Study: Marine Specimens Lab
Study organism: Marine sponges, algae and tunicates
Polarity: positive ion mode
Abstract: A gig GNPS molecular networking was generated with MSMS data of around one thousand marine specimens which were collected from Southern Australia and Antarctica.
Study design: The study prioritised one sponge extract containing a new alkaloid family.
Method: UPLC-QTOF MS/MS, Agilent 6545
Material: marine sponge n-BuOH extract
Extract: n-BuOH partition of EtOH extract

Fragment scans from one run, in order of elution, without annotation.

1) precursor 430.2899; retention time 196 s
55.0130 536
57.0264 392
58.0662 511
69.0287 309
71.0428 540
72.0723 618
73.0847 319
81.0664 300
83.0881 242
95.0874 324
97.0571 430
107.0401 584
110.0587 433
119.0783 929
121.0619 319
121.0966 420
128.0617 383
135.0748 999
147.0792 248
149.0921 387
157.0829 297
161.1264 571
163.0909 411
167.0663 267
190.0791 262
202.1108 584
211.0407 233
213.0812 627
259.1669 489
279.0909 283
344.1112 292
344.2451 436
360.2120 318
385.2398 572
414.1349 372
430.2841 630

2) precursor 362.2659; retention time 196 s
54.0306 56
55.0507 58
56.0465 82
67.0500 213
69.0636 284
81.0637 178
84.0743 89
85.0568 86
91.0468 76
93.0646 259
95.0840 61
105.0622 64
107.0410 53
107.0814 59
109.0797 60
110.0562 145
111.0601 90
112.0971 67
120.0757 77
121.0951 53
122.0614 73
123.0613 83
124.0696 999
124.1039 76
125.0742 177
136.0768 58
137.0743 93
138.0833 172
139.0912 79
150.0855 137
151.0893 74
176.1017 63
178.1147 129
192.1322 71
194.1489 53
248.1639 68

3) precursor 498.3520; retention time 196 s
57.0609 32
70.0554 28
86.0864 34
95.0776 20
105.0584 33
119.0720 41
123.1048 36
135.0718 41
145.0898 18
148.1024 36
169.0633 22
187.1228 29
207.0530 26
219.2343 19
220.0626 19
222.1794 61
235.1747 19
244.1944 22
255.1342 20
282.1057 26
284.1548 29
293.1265 61
300.1863 18
306.1546 36
344.2541 20
355.2074 19
358.2255 112
359.2285 24
401.1868 33
423.2140 26
438.2912 48
456.2877 31
456.3213 36
465.3718 25
472.2849 34
498.3491 999

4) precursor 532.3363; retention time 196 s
59.0523 34
62.9737 27
67.0439 27
71.0775 20
96.0419 31
105.0626 19
130.0568 26
135.1089 23
144.0708 33
145.0709 23
165.1203 25
191.0932 19
222.1722 76
225.1293 23
230.1557 17
233.1426 17
236.1892 25
237.0982 25
244.1168 17
252.0816 21
267.1730 31
284.1483 21
306.1544 17
334.1737 44
345.0708 19
375.1710 18
392.2089 131
393.2113 33
394.2099 31
421.2605 30
460.3372 18
470.3734 33
500.3754 27
514.3153 54
516.4038 30
532.3312 999

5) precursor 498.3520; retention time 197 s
79.0095 237
93.0237 490
109.0527 443
119.9889 172
123.0615 174
158.0415 471
161.0747 268
169.0760 386
178.0755 236
191.0948 173
194.0994 437
194.9834 460
200.0801 184
245.0981 160
250.1293 207
260.0746 161
287.0828 756
287.1310 164
293.0787 912
295.1374 301
300.1341 999
329.1815 257
344.1764 294
358.1852 976
379.2733 487
390.0936 235
391.1327 323
398.2202 187
417.2051 202
423.6719 185
445.2959 385
466.4056 318
481.2105 319
481.5058 171
482.2502 257
482.3234 209

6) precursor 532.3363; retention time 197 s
55.0128 153
56.9923 139
86.0469 299
89.0153 139
105.0217 330
113.0520 135
121.0138 226
126.9945 138
130.0817 185
136.9934 261
142.0696 126
144.0059 139
147.0621 169
149.0198 223
161.0398 215
163.0930 153
166.0679 423
186.9684 138
192.0398 155
194.1402 201
222.1275 347
267.1213 135
282.0534 147
283.0955 142
318.1269 221
324.1002 154
334.1257 483
335.1297 174
362.0899 184
366.1834 190
392.1663 999
393.1706 470
394.1843 154
414.2881 155
431.8125 193
438.1727 163

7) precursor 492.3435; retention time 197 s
57.0316 259
57.0671 42
69.0672 161
71.0455 53
79.0527 48
81.0668 125
93.0680 209
103.0531 44
105.0689 999
106.0706 56
107.0833 150
108.0860 48
109.0970 132
121.1002 231
122.0657 46
123.0761 46
125.0918 61
131.0838 42
132.0751 52
135.0773 71
139.1120 42
147.1113 86
148.1112 50
162.0854 43
164.1005 82
186.0877 68
187.0960 43
195.1362 55
200.1059 354
201.1055 53
228.1347 118
228.1696 46
254.1199 43
256.1663 719
257.1690 142
359.1908 42

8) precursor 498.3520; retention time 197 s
56.9927 299
57.0323 268
69.0265 180
95.0390 243
106.9999 292
122.0438 229
130.0116 170
130.9973 157
137.0090 171
149.0423 324
149.0638 189
157.0495 276
157.0806 244
166.0684 541
179.0493 242
222.1283 305
226.1115 341
229.1125 159
244.1204 220
246.1597 168
271.1678 320
283.0372 202
288.1426 251
300.1364 999
317.1519 142
338.0939 152
353.2150 191
358.1787 933
359.1755 508
377.2550 196
400.2251 201
411.1995 258
427.2739 149
480.2921 471
481.3006 373
495.2599 161

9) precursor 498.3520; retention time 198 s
57.0299 27
85.0248 42
91.0517 31
95.0808 26
105.0675 23
107.0820 20
109.0588 24
127.1210 21
131.0582 18
144.0352 53
151.1148 19
154.1167 63
169.0967 18
173.1215 43
174.0513 17
174.0879 39
192.1317 27
194.0919 19
224.1362 25
241.1043 18
245.1729 35
283.1703 25
300.1897 41
301.1955 18
307.1811 29
314.1521 22
352.2253 16
358.2290 71
359.2323 58
370.2135 24
399.1599 17
480.3350 62
481.3727 24
482.3519 22
485.1609 16
498.3529 999

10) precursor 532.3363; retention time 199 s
60.0618 51
96.0411 21
105.0727 38
109.0982 30
123.0546 18
125.0958 40
128.0795 28
135.0746 28
143.0633 22
149.1087 18
153.0880 33
155.0286 21
168.1321 21
178.1304 21
186.0818 23
189.0916 27
194.1489 44
222.1850 25
223.0893 29
265.1339 35
278.2117 22
282.0997 18
334.1737 157
372.1853 35
382.3051 24
392.2210 163
392.4248 21
394.2257 37
419.3746 29
421.1400 21
460.3734 23
470.3399 28
514.3293 135
515.3287 82
516.3535 28
532.3400 999

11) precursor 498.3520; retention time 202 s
57.0332 127
60.0169 206
89.0092 66
97.0211 194
130.0846 392
130.9971 140
133.0099 70
147.0686 137
149.0754 148
155.0203 129
159.0738 67
162.0735 77
170.0500 151
199.0359 103
201.0861 106
203.0721 213
205.1075 64
209.0712 129
210.0703 173
217.0856 266
251.0443 66
277.1072 71
283.0558 70
300.1410 999
301.1400 202
310.0801 71
341.1524 129
345.1850 72
358.1862 563
359.1945 190
360.1968 123
444.2535 108
480.2986 251
481.3934 86
482.2955 205
495.1469 62

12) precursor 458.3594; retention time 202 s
55.0152 124
56.9939 411
57.0299 177
64.9952 74
81.0255 281
83.0079 92
83.9976 102
93.0215 174
95.0382 279
95.9971 318
97.0029 85
105.0219 150
107.0366 78
108.0407 71
109.0506 77
110.0116 126
110.0495 67
119.0330 181
121.0509 406
123.0311 134
133.0497 85
137.0487 69
138.0778 103
145.0491 82
152.0558 67
153.0701 71
154.0692 171
156.0464 91
161.0795 69
164.0739 76
166.0703 735
167.0741 79
194.0633 110
222.1313 999
223.1344 161
239.1244 76

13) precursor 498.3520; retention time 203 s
55.0128 137
56.9905 178
67.0110 320
79.0062 164
81.0238 406
85.0543 366
105.0214 103
109.0511 195
119.0363 107
121.0479 252
130.0796 305
131.0152 173
133.0477 193
135.0685 131
138.0372 153
143.0318 194
147.0259 281
161.0746 325
164.0486 208
166.0724 138
176.0926 207
196.0708 338
220.1114 236
244.9225 90
254.2922 89
262.1237 224
282.1488 330
300.1376 999
301.1505 265
331.0731 131
358.1811 750
359.1957 204
407.2495 153
479.3384 160
480.2954 339
481.2976 99

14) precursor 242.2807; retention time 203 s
55.0137 224
57.0287 999
58.0299 142
71.0415 165
89.9992 64
117.0081 128
179.0303 40

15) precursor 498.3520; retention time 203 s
60.0563 25
105.0639 10
109.0637 13
112.1088 28
123.0797 10
130.0606 11
130.1288 38
130.1400 19
135.0216 32
135.0739 29
143.0776 17
145.0978 36
151.1087 15
153.1486 34
161.0641 18
231.2112 32
235.1168 31
235.2140 41
245.1777 24
267.1916 20
271.0944 18
284.2267 16
300.1922 82
301.2005 38
302.1824 16
346.3384 18
358.2307 84
359.2436 31
372.2431 20
373.2010 34
424.2807 21
436.3224 19
480.3362 44
481.3578 38
496.5092 11
498.3542 999

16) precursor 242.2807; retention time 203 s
57.0680 999
58.0707 57
67.0520 39
77.0344 87
82.0615 45
103.0502 210
111.0736 72
117.0563 78
117.0675 129
119.0653 108
128.0542 60
130.0605 105
131.0549 112
157.0969 135
159.1136 28
166.0599 40
167.0841 91

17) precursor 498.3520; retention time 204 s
81.0242 301
83.0387 364
95.0348 587
97.0159 236
100.0643 292
107.0179 235
119.0384 417
124.0781 194
130.0877 160
131.0030 708
133.0496 287
134.0478 218
144.0310 204
147.0692 149
166.0695 159
190.0619 268
205.0140 169
205.0386 457
255.0542 174
275.0679 179
291.1564 180
295.0202 222
297.0730 241
300.1400 999
301.1490 338
307.1794 158
308.2058 185
358.1840 704
360.1985 344
383.2191 383
444.2830 175
451.2638 150
480.2657 427
480.3043 670
481.2959 227
495.8946 218

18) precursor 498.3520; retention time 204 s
69.0244 263
81.0244 493
86.9309 398
96.0318 202
101.0646 133
107.0362 230
109.0516 417
121.0485 246
122.0165 116
129.0876 272
134.0494 362
135.0605 317
147.0716 122
149.0355 160
151.0727 112
161.0266 184
163.0180 95
193.1140 193
195.0093 90
202.0514 236
210.0738 171
256.1363 260
267.1225 157
277.1346 99
290.1856 193
300.1391 714
301.1385 606
318.2413 195
358.1825 999
359.1814 737
360.1938 319
382.1887 177
425.1969 89
480.2983 312
481.2853 151
496.5164 101

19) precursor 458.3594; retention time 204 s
56.9931 942
57.9949 187
67.0096 240
71.0067 179
71.0407 117
72.0372 226
79.0090 209
81.0264 230
82.0266 108
86.0485 111
93.0208 241
95.0357 215
95.9953 705
97.0058 134
100.0313 142
105.0198 135
107.0362 367
108.0380 131
109.0583 123
113.0436 169
119.0338 252
121.0502 298
122.0541 119
124.0656 102
131.0846 110
133.0496 192
139.0610 99
152.0534 261
154.0719 257
159.0615 132
166.0674 991
175.0921 128
208.1208 102
222.1293 999
223.1321 211
246.1335 138

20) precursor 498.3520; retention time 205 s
58.0282 172
69.0260 235
93.0200 206
105.0057 113
105.0207 101
109.0457 111
111.0043 155
121.0081 293
123.9880 136
135.0619 239
137.9732 178
159.0620 192
161.0768 100
161.9996 153
171.0601 157
197.0742 276
203.0660 125
209.0776 129
215.0504 224
218.0938 209
221.1460 121
233.0917 121
240.0208 132
295.1422 141
300.1395 942
301.1409 145
302.1471 188
304.0801 127
317.1562 176
358.1829 999
359.1810 125
369.2458 131
394.2093 203
428.3506 139
438.2472 130
480.3010 294

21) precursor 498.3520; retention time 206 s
88.0656 246
100.9888 340
117.0198 307
127.0584 185
142.0125 277
145.0444 242
148.0365 167
153.0833 161
180.0880 342
202.0641 182
203.0665 192
216.1165 340
219.0587 198
236.1010 250
237.1808 203
244.8898 212
256.0779 262
274.1252 216
289.1129 291
290.3211 323
295.1777 236
300.1435 319
301.1441 319
324.2090 163
334.1879 316
358.1856 999
359.1777 213
365.2648 183
368.3010 238
413.1148 194
427.1870 244
430.1939 223
458.2671 284
480.2955 883
481.2829 172
484.2994 173

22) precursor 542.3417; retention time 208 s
82.0247 34
86.0498 32
109.0528 35
110.0563 55
121.0192 28
138.0499 45
142.0741 37
144.0976 32
148.0217 39
177.0190 38
189.0603 35
207.1278 43
208.0490 40
240.1401 57
274.0890 29
277.0832 36
294.2412 35
300.1524 45
373.2099 36
381.2028 35
427.2082 37
463.3061 46
468.2626 61
469.2612 31
480.2944 274
481.3090 63
482.3186 138
483.3156 77
485.3068 66
498.3121 999
499.3115 389
500.3276 106
501.3211 29
508.1815 37
524.2897 55
526.3093 42

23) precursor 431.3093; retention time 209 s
55.0157 402
57.0301 297
67.0120 804
71.0452 382
75.9748 243
79.0097 450
81.0248 999
83.0392 207
93.0232 239
105.0200 351
109.0312 241
111.0273 307
120.0012 179
123.0165 261
124.0263 211
126.9903 195
129.0218 326
131.0359 241
137.0297 181
146.0394 224
149.0394 230
159.0623 256
161.0393 214
166.1045 199
173.0806 218
178.0657 649
180.0834 215
195.0659 366
209.0747 194
277.1673 216
291.1949 262
299.1932 180
342.1949 170
349.2468 187
350.1769 189
362.2500 265

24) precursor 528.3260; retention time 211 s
58.0592 62
95.0400 33
105.0651 69
107.0772 33
129.1294 49
143.0616 61
144.0342 33
151.0646 32
153.0777 36
161.0992 32
170.0861 32
192.0913 60
205.0549 58
229.1812 31
231.1257 48
235.1424 40
258.1757 77
272.0868 33
275.1219 69
293.0996 38
293.1277 999
294.1333 188
295.1306 60
304.1514 45
330.2078 36
330.2250 53
334.1143 42
337.1739 43
448.3037 61
452.2084 30
466.3227 183
484.3333 375
485.3368 185
496.3341 36
510.3022 47
528.3237 219

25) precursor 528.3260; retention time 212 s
71.0800 34
77.0317 38
84.0755 55
86.0941 32
97.0998 34
105.0621 29
109.1001 54
119.0806 29
121.0942 68
128.0775 45
144.0801 48
144.1345 27
192.1360 31
206.0500 29
211.0741 40
249.1354 73
258.1770 77
266.0955 36
272.0942 39
275.1182 52
281.1135 28
290.1227 44
293.1302 999
294.1357 183
310.2016 30
400.2220 37
408.2741 31
445.2490 35
449.2708 35
449.3148 41
466.3190 90
484.3304 97
485.3327 107
510.3112 71
511.2920 36
528.3239 178

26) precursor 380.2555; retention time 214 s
57.0669 585
70.0620 421
79.0538 380
80.0476 420
81.0680 930
86.0993 163
91.0565 516
95.0377 175
105.0276 151
105.0677 755
107.0844 210
108.0407 999
109.0504 345
120.0912 175
121.0975 235
122.0546 411
123.0615 453
124.0986 442
129.0670 289
133.1174 227
136.0691 252
145.0712 209
147.0977 130
149.1360 158
153.0621 444
169.0967 123
173.1267 133
196.0448 160
197.1325 373
209.1056 174
212.0661 236
237.1638 218
243.2329 133
267.1767 220
312.2353 205
365.0141 135

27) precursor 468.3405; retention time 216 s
57.0302 999
59.0051 290
69.0295 519
81.0273 317
82.0181 315
82.9999 333
85.0182 549
91.0062 430
93.0213 597
94.0198 360
95.0356 718
110.0159 236
111.0311 287
114.0481 248
120.0321 286
121.0126 897
145.0460 244
147.0639 322
166.0760 348
169.1166 331
173.1018 281
178.0682 263
193.0296 363
203.0705 271
221.0350 275
230.1372 363
237.1119 320
240.0802 349
255.1222 739
260.1057 362
295.1140 265
299.1563 343
300.0946 261
386.2014 260
400.2661 453
433.2718 248

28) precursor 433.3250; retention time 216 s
55.0128 314
56.9928 611
57.0279 443
67.0115 201
68.9899 290
69.0276 699
71.0430 288
76.9937 353
79.0089 202
81.0243 411
82.9006 187
83.0392 346
93.0214 287
97.0150 282
97.0556 301
105.0197 502
107.0351 552
109.0549 362
119.0345 226
121.0528 311
123.0660 240
124.0248 233
130.0170 203
135.0289 321
137.0430 999
139.9882 390
148.9491 212
149.0421 414
159.0681 239
175.0965 190
177.0387 226
197.0354 210
239.1231 218
304.2090 237
345.1869 252
363.2059 201

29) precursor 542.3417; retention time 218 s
59.0178 49
69.0249 71
71.0151 43
74.0513 47
79.0056 47
81.0221 90
123.0124 36
165.0802 48
218.0528 49
261.1082 44
272.1379 38
293.0832 71
303.2176 37
334.0534 34
335.2098 106
343.1425 36
386.2206 37
394.2050 34
411.2149 36
413.2319 50
423.1163 47
442.2373 53
442.2585 46
467.3499 53
468.2591 111
480.2964 408
480.8518 29
481.3033 199
482.3093 152
482.3323 56
496.4701 62
498.3121 999
499.0405 34
499.3153 643
500.3145 192
501.3002 30

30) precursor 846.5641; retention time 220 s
60.0506 14
154.0820 10
160.0416 13
235.1249 9
241.1894 15
243.2849 17
274.1385 9
348.1709 12
388.2452 10
436.2803 15
443.2347 12
459.2329 14
460.2644 42
461.2536 11
461.2720 11
472.3017 38
486.3125 12
500.3010 16
501.2931 10
501.3357 11
516.2908 14
534.3004 113
535.2928 23
536.2955 38
537.3193 17
549.3715 13
676.4254 11
683.3511 10
708.0092 11
767.5431 10
784.5692 24
785.5647 9
805.3669 9
812.6074 17
830.5591 16
846.5704 999

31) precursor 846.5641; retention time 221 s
60.0550 11
72.0915 17
212.1184 10
240.7258 8
243.0869 10
260.1263 13
286.1660 10
297.1731 8
305.2012 18
340.2365 13
363.2365 16
385.2726 16
388.2538 9
460.2615 49
461.2540 12
462.2760 20
472.3013 36
473.2856 15
473.3146 16
488.3052 14
497.3318 12
498.2749 23
516.2844 31
534.3026 212
534.3696 8
535.3025 56
536.2968 22
578.3577 19
784.5684 26
785.5861 22
786.5538 18
828.5540 36
828.5860 20
829.5800 22
830.5773 12
846.5717 999

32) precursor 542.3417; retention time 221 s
80.0204 30
83.0488 34
88.1155 58
91.0541 36
101.0364 31
119.0872 79
135.0414 40
147.1126 39
174.1011 28
202.0980 30
221.1944 30
232.1397 29
246.1752 38
269.1290 26
272.1980 195
273.1994 35
275.1281 63
276.1245 41
293.1348 999
294.1385 216
300.1915 26
331.2449 28
360.2882 29
423.3788 27
462.3353 49
463.3269 30
480.3488 123
481.3611 59
498.3559 440
499.3558 190
500.3612 98
501.3563 26
524.3373 109
525.3286 118
527.3354 29
542.3484 323

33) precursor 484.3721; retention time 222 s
57.0715 125
58.0644 103
69.0295 109
81.0691 256
99.0818 144
100.0737 160
105.0675 155
113.0573 120
114.1165 150
126.0886 120
145.0957 206
148.0807 103
157.0928 106
161.0565 108
186.0819 156
187.1550 186
198.0896 104
209.2016 121
211.1056 167
221.1338 115
222.1938 240
246.1790 126
262.1466 159
279.1947 138
288.2026 107
300.2653 186
331.2434 194
338.2750 143
347.2329 173
360.2432 192
363.1795 115
382.2268 166
414.2690 101
466.3348 109
469.1559 195
484.3707 999

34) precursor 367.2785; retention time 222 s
55.0464 746
57.0641 782
63.0830 91
67.0454 125
83.0804 262
85.0913 999
86.0865 293
93.0624 229
95.0746 224
105.0597 532
106.0624 134
119.0746 599
128.1001 578
128.1260 27
131.0467 176
137.0473 118
147.0862 253
169.0897 248
183.0812 429
192.0844 261
249.2214 160

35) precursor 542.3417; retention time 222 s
98.0856 58
111.1075 78
121.0579 72
153.0369 65
170.0899 59
237.0997 42
272.1847 195
273.1914 60
293.1257 999
294.1328 195
295.1227 42
299.1374 58
300.1823 53
320.1617 48
332.1242 40
343.1900 44
353.1491 66
356.2384 53
381.1826 67
394.2968 42
398.3372 76
400.2436 47
401.3098 39
405.1843 37
422.2895 56
446.3419 62
462.3200 137
468.2955 83
480.3358 86
481.3385 72
498.3437 192
499.3488 116
500.3424 65
524.3376 62
526.3355 54
542.3423 236

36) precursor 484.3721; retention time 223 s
69.0601 207
81.0598 312
95.0414 200
97.0575 205
99.0389 205
100.0677 141
105.0642 250
109.0971 154
112.0281 197
119.0587 138
140.1319 187
146.0696 405
150.1176 170
154.1169 144
171.1124 139
176.1347 122
187.0654 269
196.1155 124
198.0766 189
203.1402 252
220.1199 128
236.1037 163
243.1862 179
245.1933 224
246.1292 255
261.2180 215
272.2220 253
273.1809 133
290.1967 227
302.2697 135
348.2324 127
355.2233 211
360.2436 157
369.2659 152
372.2169 122
484.3737 999

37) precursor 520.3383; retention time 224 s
59.0588 178
71.0825 241
85.0637 194
105.0687 128
109.0624 181
112.0829 153
119.0914 178
121.0635 163
121.0828 178
122.0575 257
132.1018 210
133.0234 133
133.0984 149
137.1279 153
157.0824 123
166.0644 153
173.1278 275
182.0725 121
183.0988 206
189.1322 120
192.1334 140
200.1032 125
222.1832 338
235.1260 135
236.1036 290
237.1863 173
266.2070 210
270.1805 176
274.1788 139
292.1622 128
324.0594 119
381.2858 129
406.2225 119
435.3062 147
474.2961 123
520.3419 999

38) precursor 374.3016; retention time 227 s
55.0478 197
57.0619 67
67.0471 68
69.0634 152
77.0313 41
79.0463 31
81.0651 41
82.0656 22
83.0791 56
86.0555 21
91.0470 85
93.0624 145
95.0768 36
103.0465 54
109.0936 25
121.0572 999
122.0596 121
157.0913 70

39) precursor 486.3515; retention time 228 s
58.0573 300
69.0595 597
81.0620 747
83.0745 999
93.0577 430
95.0738 261
96.0345 421
97.0905 278
104.0963 346
105.0635 480
107.0771 937
109.0545 418
109.0891 425
129.0819 252
133.0718 382
137.0303 642
151.1071 485
177.1167 301
183.1814 637
202.1111 489
203.1638 234
214.1033 675
216.1350 325
222.0654 412
258.1677 457
259.1708 418
265.1549 248
300.0663 370
340.1928 269
366.2881 260
371.2329 312
406.3356 260
423.3027 315
440.2962 831
471.2459 236
471.3520 297

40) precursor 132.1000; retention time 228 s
51.0128 20
58.0574 999
59.0616 84
60.0715 60
65.0287 203
77.0296 75
79.0116 35
80.0402 27
91.0443 153
116.0517 30
130.0555 30
